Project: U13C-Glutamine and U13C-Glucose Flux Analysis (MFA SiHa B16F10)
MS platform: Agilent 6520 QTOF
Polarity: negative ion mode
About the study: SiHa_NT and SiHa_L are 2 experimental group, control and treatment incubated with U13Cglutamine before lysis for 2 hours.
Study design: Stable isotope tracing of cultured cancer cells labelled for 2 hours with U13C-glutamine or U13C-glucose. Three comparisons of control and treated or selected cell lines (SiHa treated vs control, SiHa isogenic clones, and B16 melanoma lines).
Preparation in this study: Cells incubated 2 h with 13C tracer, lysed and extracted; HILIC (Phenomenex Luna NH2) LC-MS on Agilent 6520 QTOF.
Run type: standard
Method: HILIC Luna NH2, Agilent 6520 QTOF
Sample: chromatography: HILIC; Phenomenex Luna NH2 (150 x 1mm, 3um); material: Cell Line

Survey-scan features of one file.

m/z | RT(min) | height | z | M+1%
968.355 | 30.10 | 2.3e3 | 1 | 19
331.099 | 30.10 | 1.6e3 | - | -
481.473 | 30.10 | 1.4e3 | - | -
261.151 | 30.10 | 1.2e3 | - | -
274.150 | 30.10 | 1.2e3 | - | -
866.323 | 30.10 | 1.1e3 | - | -
367.376 | 30.10 | 1.0e3 | - | -
207.144 | 30.12 | 2.3e3 | 1 | 16
205.048 | 30.12 | 1.8e3 | - | -
445.130 | 30.12 | 1.5e3 | - | -
407.420 | 30.12 | 1.2e3 | 1 | 28
194.975 | 30.12 | 9.4e2 | - | -
481.465 | 30.12 | 9.4e2 | - | -
1000.281 | 30.15 | 1.6e3 | 1 | 31
378.411 | 30.15 | 1.3e3 | - | -
259.015 | 30.15 | 1.2e3 | - | -
113.028 | 30.17 | 1.5e3 | - | -
449.456 | 30.17 | 9.4e2 | - | -
230.987 | 30.25 | 2.0e3 | - | -
335.063 | 30.25 | 1.1e3 | - | -
831.293 | 30.25 | 1.1e3 | - | -
996.955 | 30.30 | 2.0e3 | - | -
394.981 | 30.30 | 1.1e3 | - | -
208.935 | 30.32 | 2.3e3 | - | -
283.265 | 30.32 | 2.1e3 | - | -
380.980 | 30.32 | 1.4e3 | - | -
999.926 | 30.32 | 1.3e3 | - | -
465.305 | 30.33 | 2.3e3 | - | -
210.933 | 30.33 | 1.2e3 | - | -
956.964 | 30.38 | 1.4e3 | - | -
249.973 | 30.38 | 1.2e3 | - | -
193.056 | 30.40 | 2.2e3 | - | -
266.153 | 30.40 | 1.3e3 | - | -
325.027 | 30.42 | 2.4e3 | - | -
176.048 | 30.42 | 1.0e3 | - | -
262.984 | 30.45 | 1.7e3 | - | -
444.977 | 30.45 | 1.4e3 | - | -
956.975 | 30.45 | 1.4e3 | - | -
306.971 | 30.45 | 1.3e3 | - | -
286.916 | 30.45 | 1.2e3 | - | -
68.997 | 30.45 | 1.0e3 | - | -
119.978 | 30.45 | 1.0e3 | - | -
706.005 | 30.45 | 9.8e2 | - | -
258.923 | 30.47 | 1.1e3 | - | -
174.959 | 30.48 | 1.2e3 | - | -
336.897 | 30.50 | 1.3e3 | - | -
956.960 | 30.50 | 1.2e3 | - | -
330.983 | 30.50 | 1.2e3 | - | -
380.978 | 30.53 | 1.2e3 | - | -
377.036 | 30.55 | 2.3e3 | 1 | 27
266.151 | 30.57 | 1.2e3 | - | -
322.978 | 30.58 | 2.2e3 | - | -
390.985 | 30.58 | 2.1e3 | - | -
292.892 | 30.58 | 1.4e3 | - | -
513.303 | 30.58 | 1.0e3 | - | -
241.053 | 30.58 | 9.9e2 | - | -
236.097 | 30.60 | 2.3e3 | - | -
422.971 | 30.60 | 1.9e3 | - | -
283.264 | 30.63 | 1.9e3 | - | -
1001.924 | 30.67 | 1.7e3 | - | -
407.281 | 30.70 | 1.2e3 | - | -
378.275 | 30.70 | 1.1e3 | - | -
999.921 | 30.75 | 1.7e3 | - | -
283.266 | 30.78 | 1.4e3 | - | -
112.985 | 30.78 | 1.0e3 | - | -
369.042 | 30.80 | 2.4e3 | - | -
441.138 | 30.82 | 1.4e3 | - | -
258.920 | 30.82 | 1.1e3 | - | -
208.938 | 30.83 | 2.1e3 | - | -
292.893 | 30.83 | 1.7e3 | - | -
1000.944 | 30.85 | 1.2e3 | - | -
345.095 | 30.87 | 1.2e3 | - | -
340.989 | 30.87 | 9.7e2 | - | -
286.912 | 30.88 | 1.3e3 | - | -
335.064 | 30.90 | 1.3e3 | - | -
289.064 | 30.90 | 1.0e3 | - | -
336.899 | 30.92 | 1.7e3 | - | -
280.985 | 30.92 | 1.0e3 | - | -
999.924 | 30.93 | 1.5e3 | - | -
367.245 | 31.03 | 1.0e3 | - | -
463.309 | 31.05 | 1.2e3 | - | -
210.935 | 31.05 | 9.4e2 | - | -
199.004 | 31.07 | 1.1e3 | - | -
208.935 | 31.08 | 2.4e3 | - | -
230.988 | 31.08 | 1.0e3 | - | -
390.988 | 31.10 | 1.9e3 | - | -
345.089 | 31.10 | 1.7e3 | - | -
174.956 | 31.12 | 1.6e3 | - | -
289.061 | 31.12 | 1.2e3 | - | -
176.046 | 31.12 | 1.2e3 | - | -
211.066 | 31.12 | 1.0e3 | - | -
304.062 | 31.12 | 9.8e2 | - | -
207.070 | 31.15 | 2.4e3 | - | -
956.979 | 31.15 | 1.2e3 | - | -
327.036 | 31.22 | 1.1e3 | - | -
237.084 | 31.23 | 1.0e3 | - | -
258.921 | 31.25 | 1.6e3 | - | -
866.009 | 31.25 | 1.5e3 | 1 | 25
119.977 | 31.25 | 1.5e3 | - | -
335.062 | 31.25 | 1.1e3 | - | -
378.278 | 31.25 | 1.0e3 | - | -
705.990 | 31.27 | 1.1e3 | - | -
441.132 | 31.28 | 1.6e3 | - | -
180.990 | 31.28 | 1.4e3 | - | -
194.907 | 31.28 | 1.1e3 | - | -
180.996 | 31.30 | 1.2e3 | - | -
292.891 | 31.32 | 1.2e3 | - | -
210.931 | 31.32 | 1.1e3 | - | -
283.261 | 31.33 | 1.2e3 | - | -
178.993 | 31.33 | 1.2e3 | - | -
1040.038 | 31.33 | 1.1e3 | - | -
237.081 | 31.35 | 1.1e3 | - | -
288.067 | 31.37 | 1.1e3 | - | -
325.029 | 31.38 | 2.1e3 | 1 | 24
227.039 | 31.40 | 1.2e3 | - | -
339.124 | 31.42 | 1.4e3 | - | -
956.967 | 31.43 | 1.0e3 | - | -
491.341 | 31.43 | 9.6e2 | - | -
367.242 | 31.45 | 1.0e3 | - | -
274.052 | 31.48 | 1.6e3 | - | -
139.007 | 31.48 | 1.2e3 | - | -
292.889 | 31.48 | 9.4e2 | - | -
441.137 | 31.50 | 1.8e3 | - | -
261.056 | 31.50 | 1.6e3 | - | -
327.031 | 31.50 | 1.2e3 | - | -
101.003 | 31.52 | 1.3e3 | - | -
208.935 | 31.53 | 1.8e3 | - | -
866.001 | 31.53 | 1.1e3 | - | -
288.070 | 31.53 | 1.1e3 | - | -
477.325 | 31.55 | 2.2e3 | - | -
466.308 | 31.55 | 1.4e3 | - | -
199.007 | 31.55 | 1.3e3 | - | -
325.033 | 31.57 | 1.9e3 | - | -
283.265 | 31.58 | 1.0e3 | - | -
345.090 | 31.60 | 1.8e3 | - | -
207.070 | 31.62 | 2.3e3 | - | -
375.026 | 31.63 | 2.1e3 | 1 | 28
451.165 | 31.63 | 1.0e3 | - | -
154.947 | 31.65 | 1.5e3 | - | -
1001.921 | 31.65 | 1.4e3 | - | -
258.923 | 31.65 | 1.3e3 | - | -
174.957 | 31.67 | 1.4e3 | - | -
325.036 | 31.68 | 1.8e3 | - | -
377.022 | 31.72 | 1.1e3 | - | -
248.043 | 31.72 | 1.1e3 | - | -
327.027 | 31.72 | 1.0e3 | - | -
112.986 | 31.73 | 1.2e3 | - | -
174.956 | 31.78 | 1.7e3 | - | -
176.045 | 31.82 | 1.3e3 | - | -
339.119 | 31.85 | 1.3e3 | - | -
425.364 | 31.87 | 1.2e3 | - | -
208.933 | 31.88 | 1.5e3 | - | -
289.063 | 31.90 | 1.2e3 | - | -
193.054 | 31.93 | 2.5e3 | - | -
221.082 | 31.95 | 1.4e3 | - | -
261.059 | 31.95 | 1.3e3 | - | -
265.148 | 31.97 | 2.3e3 | - | -
239.061 | 31.98 | 1.8e3 | - | -
139.008 | 31.98 | 1.1e3 | - | -
325.032 | 32.00 | 1.8e3 | - | -
340.990 | 32.00 | 1.6e3 | - | -
956.975 | 32.02 | 1.1e3 | - | -
288.067 | 32.03 | 1.1e3 | - | -
866.007 | 32.08 | 1.5e3 | - | -
310.902 | 32.15 | 9.7e2 | - | -
239.915 | 32.18 | 1.6e3 | - | -
145.941 | 32.20 | 2.1e3 | - | -
101.952 | 32.20 | 1.3e3 | - | -
149.919 | 32.23 | 1.2e3 | - | -
407.279 | 32.23 | 9.8e2 | - | -
193.908 | 32.25 | 1.5e3 | - | -
145.943 | 32.30 | 1.4e3 | - | -
491.340 | 32.32 | 1.8e3 | - | -
233.924 | 32.32 | 9.6e2 | - | -
265.150 | 32.33 | 1.4e3 | - | -
183.005 | 32.33 | 1.2e3 | - | -
183.007 | 32.35 | 1.1e3 | - | -
153.023 | 32.40 | 1.3e3 | - | -
325.028 | 32.43 | 1.4e3 | - | -
451.163 | 32.47 | 1.0e3 | - | -
378.276 | 32.50 | 1.2e3 | - | -
272.983 | 32.55 | 1.1e3 | - | -
68.997 | 32.58 | 1.3e3 | - | -
210.932 | 32.62 | 1.4e3 | - | -
999.921 | 32.65 | 1.7e3 | - | -
289.057 | 32.75 | 1.3e3 | - | -
199.007 | 32.77 | 1.2e3 | - | -
322.998 | 32.78 | 1.2e3 | - | -
288.910 | 32.80 | 1.5e3 | - | -
345.089 | 32.83 | 1.6e3 | - | -
274.055 | 32.83 | 1.3e3 | - | -
233.925 | 32.85 | 1.0e3 | - | -
292.891 | 32.90 | 1.5e3 | - | -
204.975 | 32.92 | 2.1e3 | - | -
239.059 | 32.92 | 1.4e3 | - | -
274.051 | 32.97 | 1.7e3 | - | -
505.356 | 32.97 | 1.6e3 | - | -
182.010 | 32.97 | 9.8e2 | - | -
335.063 | 32.98 | 1.1e3 | - | -
130.991 | 33.00 | 1.5e3 | - | -
